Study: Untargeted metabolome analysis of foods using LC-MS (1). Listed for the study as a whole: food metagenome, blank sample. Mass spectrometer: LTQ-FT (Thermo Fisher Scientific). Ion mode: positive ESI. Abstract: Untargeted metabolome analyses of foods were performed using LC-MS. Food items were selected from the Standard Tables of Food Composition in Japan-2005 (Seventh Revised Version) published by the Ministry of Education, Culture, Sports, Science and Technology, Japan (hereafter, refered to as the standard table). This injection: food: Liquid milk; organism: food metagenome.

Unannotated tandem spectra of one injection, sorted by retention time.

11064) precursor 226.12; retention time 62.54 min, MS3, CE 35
208.131(100)

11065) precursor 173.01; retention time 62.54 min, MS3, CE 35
59.006(100)
100.955(32)
117.010(90)
131.090(60)
143.282(67)
145.073(39)

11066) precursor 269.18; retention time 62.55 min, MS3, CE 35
191.872(5)
212.479(16)
213.197(100)
253.158(7)

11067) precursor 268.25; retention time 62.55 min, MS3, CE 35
212.089(100)
213.104(7)
252.048(5)

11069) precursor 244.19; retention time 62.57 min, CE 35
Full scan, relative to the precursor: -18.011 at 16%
226.159(100)

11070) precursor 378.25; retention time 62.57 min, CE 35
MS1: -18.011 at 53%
127.152(7)
134.981(7)
137.078(14)
144.883(7)
146.938(25)
149.142(19)
150.824(31)
161.099(14)
163.089(8)
165.207(7)
167.071(7)
169.082(8)
174.916(12)
179.179(13)
196.988(10)
205.217(8)
214.976(15)
216.854(20)
222.855(8)
239.155(10)
251.186(11)
265.042(16)
289.099(23)
291.254(17)
295.065(9)
320.293(7)
325.353(24)
325.974(7)
329.053(20)
332.358(10)
334.264(16)
337.105(34)
342.046(45)
343.072(100)
360.112(62)
361.088(69)

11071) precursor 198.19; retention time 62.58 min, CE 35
68.892(14)
71.992(29)
76.914(36)
79.017(15)
80.868(48)
82.908(54)
86.070(26)
94.081(18)
94.994(13)
97.118(100)
107.080(23)
110.903(13)
113.988(58)
121.040(44)
123.036(21)
124.900(22)
128.102(58)
142.077(40)
152.115(13)
157.095(18)
162.960(19)
169.852(13)
181.102(67)

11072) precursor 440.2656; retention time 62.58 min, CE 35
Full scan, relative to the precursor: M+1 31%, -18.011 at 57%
157.001(8)
189.159(6)
286.294(7)
313.185(13)
346.288(24)
351.376(4)
356.311(7)
376.009(8)
379.026(15)
380.145(17)
386.905(12)
391.113(17)
396.031(4)
397.151(16)
398.665(29)
405.038(44)
409.862(6)
422.115(100)
428.885(15)
431.795(4)

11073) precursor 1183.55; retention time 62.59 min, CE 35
883.220(50)
979.717(77)
1017.250(100)
1038.457(38)
1065.044(10)
1068.839(37)
1095.481(15)
1105.542(32)
1150.708(80)
1151.975(17)
1153.052(35)

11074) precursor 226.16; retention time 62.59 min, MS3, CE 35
208.062(100)

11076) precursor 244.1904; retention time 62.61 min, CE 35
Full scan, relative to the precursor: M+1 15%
226.140(100)

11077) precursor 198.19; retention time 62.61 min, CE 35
57.994(6)
67.047(12)
68.945(35)
79.017(11)
80.986(30)
82.886(100)
85.035(10)
85.921(8)
88.035(5)
90.871(3)
92.914(12)
95.130(70)
97.041(99)
99.058(8)
100.001(16)
107.050(52)
108.978(3)
114.049(24)
120.964(31)
123.067(15)
125.015(19)
126.057(7)
127.841(25)
133.113(10)
136.964(6)
139.032(19)
152.032(4)
156.112(14)
156.870(48)
163.176(24)
180.000(42)
181.122(40)

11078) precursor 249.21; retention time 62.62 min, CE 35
116.907(11)
172.893(100)
174.972(8)
192.967(4)
231.103(9)

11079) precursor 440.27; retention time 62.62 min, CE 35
151.185(5)
161.102(4)
184.013(21)
213.235(5)
239.224(11)
277.012(8)
295.116(5)
297.895(17)
328.367(11)
334.160(5)
346.348(25)
347.252(3)
365.864(15)
387.209(7)
395.193(9)
397.274(22)
400.403(5)
407.205(4)
409.068(22)
419.367(65)
421.037(13)
422.062(100)
423.226(36)

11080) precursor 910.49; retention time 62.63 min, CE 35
490.236(47)
565.729(32)
660.422(57)
743.554(68)
771.458(100)
810.159(35)
856.369(55)
865.462(37)
867.900(100)
875.565(17)
884.403(8)
886.750(11)
892.641(28)

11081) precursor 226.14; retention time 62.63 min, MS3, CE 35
208.156(100)

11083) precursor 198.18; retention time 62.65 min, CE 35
67.037(8)
69.011(62)
71.044(6)
83.027(73)
84.955(35)
90.982(64)
95.055(39)
96.063(9)
97.079(100)
99.889(40)
106.971(56)
114.101(35)
123.052(6)
128.153(27)
134.969(25)
138.059(5)
138.937(7)
141.922(5)
156.090(89)
162.933(9)
180.121(43)
181.088(8)

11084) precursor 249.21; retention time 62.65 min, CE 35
80.986(4)
114.886(32)
156.114(13)
159.009(5)
172.961(100)
174.846(8)
190.883(7)
230.921(31)

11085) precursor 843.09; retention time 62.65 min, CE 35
393.202(27)
678.069(80)
687.934(40)
729.119(46)
807.066(48)
822.504(100)
838.762(36)

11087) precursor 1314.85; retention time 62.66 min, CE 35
448.304(6)
526.018(14)
546.817(7)
640.497(14)
1035.694(4)
1068.050(70)
1070.231(9)
1083.921(89)
1087.043(13)
1087.684(62)
1094.788(49)
1096.231(18)
1100.261(26)
1151.831(4)
1153.711(11)
1163.223(14)
1165.337(24)
1177.351(27)
1218.313(21)
1279.924(100)
1289.661(30)
1296.016(5)

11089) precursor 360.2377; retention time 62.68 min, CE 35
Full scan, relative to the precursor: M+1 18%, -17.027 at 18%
109.140(5)
133.099(8)
137.064(12)
145.166(7)
193.215(20)
194.972(5)
196.935(7)
198.797(7)
231.141(22)
235.283(15)
237.227(7)
238.288(15)
245.062(5)
246.162(3)
248.950(5)
289.110(11)
300.985(5)
307.186(15)
311.345(17)
325.197(12)
341.361(15)
342.370(100)
343.176(19)

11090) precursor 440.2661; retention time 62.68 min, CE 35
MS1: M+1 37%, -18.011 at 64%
149.013(5)
189.188(14)
225.103(20)
227.227(17)
238.189(5)
258.877(18)
275.184(5)
277.304(3)
287.175(16)
333.287(8)
336.235(4)
351.313(20)
353.742(7)
361.371(18)
386.724(5)
387.356(5)
399.402(4)
405.903(20)
409.413(7)
411.159(11)
421.924(100)
423.474(4)

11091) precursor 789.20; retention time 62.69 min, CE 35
293.144(10)
493.677(5)
519.320(26)
579.094(14)
598.920(7)
600.327(41)
614.923(7)
641.536(26)
702.127(39)
711.514(10)
771.946(100)

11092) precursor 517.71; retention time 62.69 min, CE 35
220.157(48)
338.057(56)
380.295(89)
450.428(47)
466.724(27)
499.244(70)
508.658(100)

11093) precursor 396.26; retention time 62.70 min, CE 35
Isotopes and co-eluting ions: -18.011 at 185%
126.942(13)
137.129(7)
153.104(9)
184.162(8)
192.225(38)
208.245(28)
209.256(8)
213.092(11)
267.992(28)
331.723(38)
337.222(14)
343.079(30)
351.084(4)
363.398(21)
378.374(100)
379.249(65)

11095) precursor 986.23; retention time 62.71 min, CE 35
702.611(4)
733.436(4)
742.662(4)
792.071(25)
899.738(4)
937.493(7)
938.112(46)
942.226(100)
943.265(4)
964.329(26)

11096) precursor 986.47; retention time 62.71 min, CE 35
450.382(6)
612.453(5)
731.696(7)
748.162(15)
787.845(11)
800.658(10)
870.277(48)
873.563(21)
884.313(36)
885.690(20)
899.344(16)
937.615(39)
946.523(100)
950.622(7)

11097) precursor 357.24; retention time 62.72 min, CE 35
321.336(7)
339.267(100)

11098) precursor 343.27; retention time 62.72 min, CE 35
325.243(100)
326.321(5)

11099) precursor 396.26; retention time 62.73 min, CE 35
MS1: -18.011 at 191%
138.875(7)
164.865(15)
175.143(8)
185.092(4)
217.052(8)
233.211(8)
258.318(5)
266.094(3)
276.318(10)
306.239(10)
311.088(7)
329.174(15)
334.808(19)
336.066(19)
340.299(6)
350.393(6)
352.272(7)
360.201(37)
360.899(5)
378.364(100)
379.272(28)

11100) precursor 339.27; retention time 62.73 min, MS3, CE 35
161.030(7)
172.874(4)
203.372(5)
269.220(3)
275.032(4)
297.262(14)
321.397(100)

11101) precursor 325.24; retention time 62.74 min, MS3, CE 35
116.920(9)
129.022(12)
151.040(4)
157.130(8)
172.976(6)
175.014(3)
183.064(9)
196.679(9)
198.374(4)
219.141(4)
241.219(4)
243.181(4)
247.402(30)
267.388(8)
269.156(29)
283.266(11)
289.470(15)
297.320(4)
307.297(100)

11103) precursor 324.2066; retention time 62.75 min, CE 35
212.128(5)
268.135(100)

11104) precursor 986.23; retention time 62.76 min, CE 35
292.098(13)
583.256(10)
663.225(20)
677.295(12)
731.028(5)
742.205(12)
743.428(14)
752.220(42)
771.754(100)
860.282(9)
967.122(55)

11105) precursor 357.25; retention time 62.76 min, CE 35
311.061(3)
321.359(8)
339.235(100)

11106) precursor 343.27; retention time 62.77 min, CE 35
185.029(3)
325.239(100)

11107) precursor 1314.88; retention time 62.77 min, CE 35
625.296(67)
776.870(16)
1041.870(47)
1094.593(20)
1151.927(28)
1152.931(20)
1202.752(89)
1215.155(93)
1227.328(100)
1232.040(64)
1266.051(38)
1275.616(98)
1295.160(18)
1296.534(50)

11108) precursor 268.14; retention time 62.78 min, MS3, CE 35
212.061(100)
252.157(8)

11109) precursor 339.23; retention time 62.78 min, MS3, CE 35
133.144(3)
189.320(4)
213.221(6)
297.294(4)
321.329(100)

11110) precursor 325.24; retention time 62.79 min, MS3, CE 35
76.894(8)
123.238(24)
135.214(4)
142.990(20)
169.026(8)
172.976(5)
181.243(15)
185.179(5)
209.028(4)
215.014(5)
223.373(11)
225.374(5)
241.356(32)
243.248(6)
247.496(24)
307.140(100)
